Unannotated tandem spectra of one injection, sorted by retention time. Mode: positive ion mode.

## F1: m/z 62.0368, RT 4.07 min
51.9373 [290] 55.9121 [310] 62.0368 [9999]

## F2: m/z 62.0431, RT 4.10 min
54.6497 [203] 62.0432 [9999]

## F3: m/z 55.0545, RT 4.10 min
51.0233 [128] 53.0025 [1892] 53.0389 [3801] 55.0545 [9999]

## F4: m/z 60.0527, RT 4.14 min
54.0061 [81] 60.0527 [9999]

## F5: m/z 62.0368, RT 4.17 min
59.5215 [422] 62.0368 [9999]

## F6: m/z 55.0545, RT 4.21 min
50.0469 [76] 51.0233 [220] 53.0025 [1811] 53.0389 [3635] 55.0545 [9999]

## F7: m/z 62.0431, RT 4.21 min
55.9368 [174] 59.5213 [204] 60.4172 [197] 62.0432 [9999]

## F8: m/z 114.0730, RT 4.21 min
70.0652 [245] 72.0808 [375] 72.9371 [9999] 73.0467 [496] 86.0712 [788] 90.9476 [6406] 91.0573 [1985] 104.0818 [271] 108.9582 [1528]

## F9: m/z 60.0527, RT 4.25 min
59.9303 [93] 59.9612 [99] 60.0446 [6464] 60.0527 [9999] 60.0810 [5302]

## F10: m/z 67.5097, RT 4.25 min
52.8949 [788] 56.9650 [9999] 65.0388 [1719]

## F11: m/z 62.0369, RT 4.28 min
53.1085 [323] 59.5133 [277] 59.5213 [325] 62.0369 [9999]

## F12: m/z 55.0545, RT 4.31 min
53.0025 [1705] 53.0389 [3579] 55.0545 [9999]

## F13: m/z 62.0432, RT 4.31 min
52.4421 [158] 56.3541 [178] 59.5212 [345] 62.0432 [9999]

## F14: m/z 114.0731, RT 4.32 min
68.0495 [212] 70.0652 [226] 72.0808 [385] 72.9371 [9999] 73.0468 [459] 86.0712 [746] 90.9476 [6430] 91.0573 [1938] 104.0818 [229] 108.9582 [1731]

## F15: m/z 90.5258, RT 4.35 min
61.0105 [390] 62.9898 [699] 65.0388 [459] 71.9292 [501] 72.0808 [2722] 72.9371 [9999] 73.0467 [2888] 75.0260 [213] 79.0210 [740] 81.0002 [670]

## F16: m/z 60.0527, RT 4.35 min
51.9275 [62] 54.0059 [125] 60.0527 [9999]

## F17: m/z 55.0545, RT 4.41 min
51.0233 [175] 53.0025 [1880] 53.0389 [3869] 55.0545 [9999]

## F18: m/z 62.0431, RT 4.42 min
62.0368 [6469] 62.0432 [9999]

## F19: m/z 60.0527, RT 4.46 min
54.0056 [93] 60.0527 [9999]

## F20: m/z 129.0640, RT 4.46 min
55.0544 [290] 55.9347 [6122] 57.0337 [241] 57.0523 [629] 70.9578 [394] 83.0490 [401] 83.0601 [211] 84.0445 [276] 87.9936 [227] 88.9683 [1478] 90.9476 [289] 101.0250 [573] 101.0692 [9999] 106.0040 [437] 106.9787 [252] 111.0439 [463] 111.0648 [259] 119.0362 [216] 124.0146 [212] 129.0641 [5580]

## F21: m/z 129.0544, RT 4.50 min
55.9347 [5771] 57.0523 [600] 70.9578 [384] 84.0806 [227] 88.9683 [1140] 90.9476 [280] 101.0252 [373] 101.0692 [9999] 106.0041 [336] 106.9790 [254] 111.0441 [283] 111.0647 [260] 129.0546 [727]

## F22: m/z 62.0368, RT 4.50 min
50.4993 [303] 62.0369 [9999]

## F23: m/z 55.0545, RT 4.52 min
51.0233 [204] 51.4475 [100] 53.0025 [1608] 53.0389 [3918] 55.0545 [9999]

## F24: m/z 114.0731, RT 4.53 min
68.0495 [257] 70.0652 [272] 72.0808 [385] 72.9371 [9999] 73.0467 [627] 86.0712 [838] 90.9476 [6738] 91.0572 [2282] 104.0818 [220] 108.9582 [1741]

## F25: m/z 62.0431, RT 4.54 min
50.5505 [206] 54.0982 [200] 56.5337 [251] 62.0432 [9999]

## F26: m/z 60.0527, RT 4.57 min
54.0058 [94] 60.0527 [9999]

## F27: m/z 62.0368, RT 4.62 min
59.5215 [509] 62.0368 [9999]

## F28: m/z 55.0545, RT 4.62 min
50.0158 [76] 51.0232 [182] 53.0025 [1451] 53.0389 [3520] 55.0545 [9999]

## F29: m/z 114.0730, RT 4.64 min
72.0808 [363] 72.9371 [9999] 73.0468 [391] 86.0712 [752] 90.9476 [6259] 91.0573 [1877] 104.0815 [227] 108.9582 [1572]

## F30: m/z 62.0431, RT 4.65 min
59.5214 [235] 62.0432 [9999]

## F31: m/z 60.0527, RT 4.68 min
59.9613 [77] 60.0446 [6240] 60.0527 [9999] 60.0810 [5375]

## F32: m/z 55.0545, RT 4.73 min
51.0232 [115] 53.0025 [1532] 53.0389 [3615] 55.0545 [9999]

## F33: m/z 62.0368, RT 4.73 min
59.5215 [456] 62.0369 [9999]

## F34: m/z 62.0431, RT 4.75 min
58.3541 [192] 62.0432 [9999]

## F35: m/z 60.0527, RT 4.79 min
59.9611 [147] 60.0446 [6596] 60.0527 [9999] 60.0810 [5537]

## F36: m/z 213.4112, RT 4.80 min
70.0651 [9999] 116.0704 [3257]

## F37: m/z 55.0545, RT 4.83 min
51.0233 [174] 53.0026 [1665] 53.0389 [3330] 55.0546 [9999]

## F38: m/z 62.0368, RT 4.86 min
58.6447 [301] 59.5215 [465] 62.0369 [9999]

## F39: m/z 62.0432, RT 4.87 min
54.5766 [212] 59.5211 [225] 62.0432 [9999]

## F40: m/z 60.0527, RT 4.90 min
54.0059 [115] 60.0527 [9999]

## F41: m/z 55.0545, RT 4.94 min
51.0234 [93] 53.0025 [1504] 53.0389 [3459] 55.0545 [9999]

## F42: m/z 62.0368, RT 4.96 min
55.2600 [274] 58.5660 [282] 62.0368 [9999]

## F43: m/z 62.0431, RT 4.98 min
56.8480 [187] 62.0432 [9999]

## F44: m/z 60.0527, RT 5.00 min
53.8953 [62] 54.0058 [125] 60.0527 [9999]

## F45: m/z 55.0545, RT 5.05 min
51.0232 [122] 53.0025 [1380] 53.0389 [3506] 55.0545 [9999]

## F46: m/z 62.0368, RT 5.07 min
55.8497 [304] 59.5213 [302] 62.0368 [9999]

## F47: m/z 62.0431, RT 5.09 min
57.9737 [182] 58.8500 [187] 62.0432 [9999]

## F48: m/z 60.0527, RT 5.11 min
50.9610 [55] 54.0059 [88] 60.0527 [9999]

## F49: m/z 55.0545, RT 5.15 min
51.0233 [222] 53.0025 [1806] 53.0389 [3437] 55.0545 [9999]

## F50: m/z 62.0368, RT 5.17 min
55.6183 [248] 58.9128 [299] 62.0368 [9999]

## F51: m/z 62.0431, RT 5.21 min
57.3566 [193] 62.0432 [9999]

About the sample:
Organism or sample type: Homo sapiens
Material: saliva
Method: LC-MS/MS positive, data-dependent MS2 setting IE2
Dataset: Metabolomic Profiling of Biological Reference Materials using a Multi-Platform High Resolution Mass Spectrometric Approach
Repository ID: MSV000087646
